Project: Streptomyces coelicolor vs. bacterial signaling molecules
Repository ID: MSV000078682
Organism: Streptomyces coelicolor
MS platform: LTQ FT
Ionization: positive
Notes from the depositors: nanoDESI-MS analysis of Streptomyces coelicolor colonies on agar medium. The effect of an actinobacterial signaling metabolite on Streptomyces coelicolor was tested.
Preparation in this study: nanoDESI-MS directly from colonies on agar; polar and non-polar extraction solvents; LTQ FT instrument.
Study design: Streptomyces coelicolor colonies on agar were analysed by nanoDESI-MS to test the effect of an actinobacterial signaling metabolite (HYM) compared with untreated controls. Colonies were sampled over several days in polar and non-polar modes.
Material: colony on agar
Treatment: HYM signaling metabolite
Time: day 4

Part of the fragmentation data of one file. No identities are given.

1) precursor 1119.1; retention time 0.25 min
865.3 10 / 1037.3 11 / 1085.5 46 / 1086.1 34 /
1087.5 23 / 1088.7 63 / 1097.1 42 / 1097.8 100 /
1101.7 12 / 1103.6 16

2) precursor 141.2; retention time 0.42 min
74.1 84 / 74.9 96 / 76.0 13 / 81.1 5 /
81.7 8 / 82.6 4 / 96.2 100 / 96.8 10 /
114.1 15

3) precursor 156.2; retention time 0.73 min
71.9 5 / 73.5 6 / 74.5 44 / 75.2 8 /
76.0 16 / 97.7 14 / 111.7 14 / 112.4 100 /
130.4 20 / 156.1 96

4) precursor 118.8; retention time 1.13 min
57.8 100 / 58.8 73 / 59.8 3 / 71.9 12

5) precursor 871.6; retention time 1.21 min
303.0 25 / 392.4 8 / 394.3 12 / 626.8 8 /
723.3 4 / 724.1 10 / 753.6 100 / 810.2 5 /
812.0 9 / 812.7 18
